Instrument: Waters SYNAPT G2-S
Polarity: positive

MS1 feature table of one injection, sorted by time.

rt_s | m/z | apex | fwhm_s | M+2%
733 | 780.4918 | 3.6e2 | 28 | -
733 | 846.5636 | 3.4e2 | 28 | -
733 | 354.2830 | 3.0e2 | 45 | -
733 | 621.4792 | 2.6e2 | 33 | -
736 | 840.5615 | 1.2e3 | 28 | -
736 | 831.0678 | 8.7e2 | 16 | -
736 | 790.5688 | 5.0e2 | 25 | -
736 | 815.6928 | 5.0e2 | 72 | -
741 | 840.5469 | 2.2e3 | 21 | -
741 | 763.5977 | 1.6e3 | 23 | -
741 | 830.5115 | 1.6e3 | 25 | 21
741 | 739.4623 | 6.4e2 | 20 | -
741 | 783.0700 | 4.5e2 | 23 | -
741 | 813.6897 | 3.9e2 | 32 | -
741 | 187.1280 | 3.3e2 | 56 | -
741 | 805.0565 | 3.0e2 | 36 | -
741 | 802.4858 | 2.2e2 | 28 | -
744 | 824.5596 | 2.3e3 | 16 | 56
744 | 789.5219 | 1.3e3 | 35 | -
744 | 723.4887 | 1.2e3 | 20 | -
744 | 837.6213 | 8.8e2 | 20 | -
744 | 759.4392 | 5.0e2 | 20 | -
744 | 806.5089 | 3.7e2 | 32 | -
744 | 770.5502 | 3.5e2 | 25 | -
744 | 797.5851 | 3.1e2 | 49 | -
749 | 824.5450 | 2.0e3 | 23 | -
749 | 743.4586 | 1.3e3 | 36 | -
749 | 793.0559 | 1.2e3 | 20 | -
749 | 806.0540 | 9.0e2 | 36 | -
749 | 813.6272 | 6.4e2 | 12 | -
749 | 818.0654 | 6.0e2 | 36 | -
749 | 825.5391 | 5.8e2 | 23 | -
749 | 759.4223 | 4.2e2 | 32 | -
749 | 828.6051 | 2.9e2 | 45 | -
749 | 844.5907 | 2.7e2 | 25 | -
749 | 761.4262 | 1.9e2 | 32 | -
753 | 752.5144 | 1.4e3 | 12 | -
753 | 731.5514 | 9.5e2 | 20 | -
753 | 768.4976 | 6.6e2 | 12 | -
753 | 719.4586 | 3.9e2 | 32 | -
756 | 795.5726 | 1.0e3 | 73 | -
756 | 759.5547 | 6.8e2 | 32 | -
756 | 806.6587 | 2.7e2 | 32 | -
756 | 806.7145 | 1.6e2 | 16 | -
761 | 645.4912 | 4.1e2 | 36 | -
761 | 808.5013 | 3.3e2 | 65 | -
761 | 808.4494 | 3.1e2 | 33 | -
761 | 632.6299 | 3.0e2 | 40 | -
761 | 806.7770 | 3.0e2 | 28 | -
761 | 806.8768 | 2.6e2 | 28 | -
761 | 807.9024 | 2.4e2 | 33 | -
764 | 807.5187 | 5.5e2 | 65 | -
764 | 807.3585 | 4.6e2 | 28 | -
764 | 807.4739 | 4.6e2 | 21 | -
764 | 808.3342 | 4.2e2 | 25 | -
764 | 807.8856 | 3.7e2 | 28 | -
764 | 807.6419 | 3.7e2 | 33 | -
764 | 807.4226 | 2.6e2 | 36 | -
764 | 808.7141 | 2.3e2 | 33 | -
769 | 764.5289 | 9.0e2 | 25 | -
769 | 818.4970 | 7.0e2 | 36 | -
769 | 807.0959 | 5.0e2 | 28 | -
769 | 808.1530 | 4.7e2 | 25 | -
769 | 807.2241 | 3.5e2 | 28 | -
769 | 807.2893 | 2.6e2 | 32 | -
769 | 822.6017 | 2.5e2 | 28 | -
769 | 809.3526 | 2.5e2 | 36 | -
772 | 789.6015 | 1.2e3 | 20 | -
772 | 765.5178 | 7.2e2 | 25 | -
772 | 807.9497 | 4.2e2 | 25 | -
772 | 808.0491 | 4.0e2 | 43 | -
772 | 806.4736 | 3.6e2 | 28 | -
772 | 808.4074 | 3.6e2 | 32 | -
772 | 809.2644 | 2.9e2 | 41 | -
772 | 809.0373 | 2.8e2 | 28 | -
777 | 817.6097 | 1.5e3 | 16 | -
777 | 840.6849 | 1.1e3 | 20 | -
777 | 125.0827 | 7.1e2 | 32 | -
777 | 123.0920 | 5.9e2 | 25 | -
777 | 739.5158 | 4.5e2 | 23 | -
777 | 807.9688 | 4.2e2 | 28 | -
777 | 173.0784 | 4.2e2 | 25 | -
777 | 807.4879 | 4.0e2 | 25 | -
777 | 786.4411 | 4.0e2 | 23 | -
777 | 795.6263 | 3.4e2 | 28 | -
777 | 807.2708 | 3.3e2 | 33 | -
777 | 138.1023 | 2.5e2 | 20 | -
777 | 807.1631 | 2.1e2 | 28 | -
781 | 847.5299 | 2.3e3 | 23 | -
781 | 829.0471 | 1.8e3 | 28 | -
781 | 769.4878 | 1.6e3 | 32 | -
781 | 848.5579 | 1.1e3 | 12 | -
781 | 229.1411 | 8.6e2 | 78 | -
781 | 808.0810 | 6.7e2 | 28 | -
781 | 841.5567 | 6.4e2 | 25 | -
781 | 808.0093 | 6.2e2 | 33 | -
781 | 199.1822 | 4.6e2 | 32 | -
781 | 137.1080 | 3.2e2 | 23 | -
781 | 807.2583 | 2.7e2 | 36 | -
784 | 170.0968 | 1.8e3 | 78 | -
784 | 279.0947 | 5.7e2 | 20 | -
784 | 382.3147 | 4.4e2 | 28 | -
784 | 326.3768 | 3.0e2 | 23 | -
784 | 812.6506 | 2.8e2 | 20 | -
789 | 171.1490 | 8.0e2 | 37 | -
789 | 179.0639 | 6.0e2 | 28 | -
789 | 800.5568 | 5.6e2 | 28 | -
789 | 123.0560 | 4.0e2 | 28 | -
792 | 812.5990 | 1.9e3 | 25 | -
792 | 102.1281 | 1.7e3 | 17 | -
792 | 128.1434 | 1.6e3 | 17 | -
797 | 146.9807 | 1.9e3 | 29 | -
797 | 800.5348 | 1.1e3 | 45 | -
797 | 174.1274 | 3.5e2 | 32 | -
797 | 804.0348 | 2.9e2 | 32 | -
801 | 819.5705 | 1.5e3 | 22 | -
806 | 784.5152 | 1.5e3 | 26 | -
806 | 801.5291 | 1.2e3 | 21 | -
810 | 803.5486 | 2.1e3 | 41 | -
810 | 802.5227 | 2.0e3 | 33 | -
810 | 810.5135 | 1.8e3 | 16 | -
810 | 779.4750 | 1.6e3 | 21 | -
810 | 736.4913 | 1.6e3 | 25 | -
810 | 781.4881 | 1.3e3 | 30 | -
813 | 193.9300 | 2.3e3 | 17 | -
813 | 109.9696 | 2.3e3 | 21 | -
813 | 471.1579 | 2.1e3 | 17 | -
813 | 796.5010 | 1.8e3 | 25 | -
813 | 133.0638 | 1.4e3 | 25 | -
813 | 795.4925 | 1.0e3 | 26 | -
818 | 217.1051 | 8.5e2 | 70 | -
822 | 291.8647 | 2.0e3 | 17 | -
822 | 215.8894 | 1.8e3 | 12 | -
822 | 273.8556 | 1.6e3 | 17 | -
822 | 214.8892 | 1.4e3 | 17 | -
822 | 116.9753 | 1.1e3 | 33 | -
822 | 211.8945 | 9.6e2 | 17 | -
822 | 100.9322 | 9.5e2 | 29 | -
822 | 230.8677 | 8.6e2 | 20 | -
827 | 185.8852 | 1.1e3 | 17 | -
830 | 217.8599 | 1.9e3 | 48 | -
830 | 173.8692 | 9.4e2 | 40 | -
830 | 145.9296 | 7.9e2 | 37 | -
830 | 363.7885 | 6.4e2 | 28 | -
830 | 216.9315 | 4.5e2 | 60 | -
835 | 275.8888 | 2.1e3 | 53 | -
835 | 172.9774 | 2.1e3 | 57 | -
835 | 101.9402 | 1.6e3 | 65 | -
835 | 303.8835 | 1.4e3 | 43 | -
835 | 172.8622 | 1.4e3 | 45 | -
835 | 138.9637 | 7.7e2 | 60 | -
835 | 210.4082 | 7.4e2 | 28 | -
835 | 280.8660 | 6.6e2 | 33 | -
835 | 196.4106 | 6.5e2 | 16 | -
835 | 127.4575 | 5.1e2 | 25 | -
835 | 115.9399 | 3.8e2 | 51 | -
835 | 240.8958 | 3.8e2 | 25 | -
835 | 368.8315 | 2.9e2 | 32 | -
839 | 131.9510 | 2.1e3 | 41 | -
839 | 218.8674 | 1.8e3 | 43 | -
839 | 135.9925 | 1.4e3 | 48 | -
839 | 408.7877 | 9.3e2 | 28 | -
839 | 104.9581 | 8.6e2 | 20 | -
839 | 156.9661 | 6.6e2 | 36 | -
839 | 128.9714 | 6.1e2 | 56 | -
839 | 259.8638 | 5.9e2 | 25 | -
839 | 110.9608 | 5.8e2 | 60 | -
839 | 409.7584 | 5.6e2 | 35 | -
839 | 131.9743 | 5.3e2 | 37 | -
839 | 323.8313 | 4.8e2 | 20 | -
839 | 159.9656 | 4.4e2 | 36 | -
839 | 288.8632 | 4.1e2 | 28 | -
839 | 331.8849 | 4.0e2 | 28 | -
839 | 186.9572 | 3.6e2 | 25 | -
839 | 226.8954 | 3.5e2 | 40 | -
839 | 308.8258 | 3.4e2 | 28 | -
839 | 404.7769 | 2.3e2 | 28 | -
842 | 191.9323 | 2.2e3 | 33 | -
842 | 411.7559 | 2.1e3 | 51 | 18
842 | 295.8361 | 1.1e3 | 45 | -
842 | 171.4194 | 7.2e2 | 23 | -
842 | 149.9569 | 6.9e2 | 32 | -
842 | 278.3431 | 6.3e2 | 25 | -
842 | 185.8933 | 4.8e2 | 36 | -
842 | 248.3592 | 4.7e2 | 28 | -
842 | 187.4069 | 4.7e2 | 23 | -
842 | 223.8723 | 4.1e2 | 25 | -
842 | 233.8776 | 3.8e2 | 40 | -
842 | 409.7643 | 3.7e2 | 28 | -
842 | 151.9445 | 3.7e2 | 28 | -
842 | 112.9777 | 3.6e2 | 25 | -
842 | 219.4128 | 3.2e2 | 36 | -
842 | 153.9205 | 3.2e2 | 40 | -
842 | 183.9318 | 3.1e2 | 56 | -
847 | 237.9370 | 9.6e2 | 28 | -
847 | 453.7838 | 8.7e2 | 40 | -
847 | 239.3534 | 5.8e2 | 48 | -
847 | 336.8624 | 5.5e2 | 32 | -
847 | 379.7848 | 5.1e2 | 40 | -
847 | 180.4247 | 4.2e2 | 28 | -
847 | 201.4024 | 3.6e2 | 28 | -
847 | 234.3787 | 3.6e2 | 23 | -
847 | 116.9275 | 3.0e2 | 56 | -
847 | 336.8094 | 2.9e2 | 15 | -
847 | 231.9609 | 2.7e2 | 21 | -
847 | 135.9465 | 2.5e2 | 44 | -
847 | 176.9320 | 2.4e2 | 43 | -
847 | 189.9347 | 2.3e2 | 20 | -
847 | 274.8895 | 2.2e2 | 28 | -
847 | 148.9206 | 2.0e2 | 36 | -
850 | 348.8861 | 1.2e3 | 40 | -
850 | 173.8711 | 7.8e2 | 25 | -
850 | 263.8664 | 7.2e2 | 25 | -
850 | 165.9219 | 6.4e2 | 56 | -
850 | 179.9904 | 4.1e2 | 68 | -
850 | 225.8578 | 3.3e2 | 53 | -
850 | 252.8719 | 3.3e2 | 40 | -
850 | 144.9918 | 2.8e2 | 28 | -
850 | 259.8560 | 2.3e2 | 36 | -
850 | 406.7931 | 2.1e2 | 48 | -
850 | 304.8880 | 1.9e2 | 36 | -
855 | 216.9353 | 4.8e2 | 28 | -
855 | 396.7913 | 4.7e2 | 43 | -
855 | 234.9404 | 4.0e2 | 28 | -
855 | 256.8898 | 3.6e2 | 20 | -
855 | 211.8965 | 2.4e2 | 20 | -
859 | 240.3919 | 9.1e2 | 45 | -
859 | 273.8888 | 6.8e2 | 48 | -
859 | 373.8139 | 5.5e2 | 40 | -
859 | 248.9057 | 3.5e2 | 40 | -
863 | 287.9174 | 6.5e2 | 51 | -
863 | 220.1139 | 2.9e2 | 23 | -
863 | 407.7851 | 2.7e2 | 33 | -
863 | 297.8403 | 2.0e2 | 16 | -
867 | 392.8157 | 5.8e2 | 64 | -
867 | 189.9407 | 4.1e2 | 35 | -
867 | 355.7997 | 2.9e2 | 45 | -
867 | 365.8282 | 2.6e2 | 23 | -
870 | 385.8390 | 7.6e2 | 48 | -
870 | 173.9766 | 2.4e2 | 25 | -
870 | 124.0596 | 1.4e2 | 20 | -
875 | 218.8695 | 7.9e2 | 28 | -
878 | 357.8441 | 6.7e2 | 36 | -
878 | 242.8817 | 3.1e2 | 25 | -
883 | 308.8608 | 2.4e2 | 20 | -
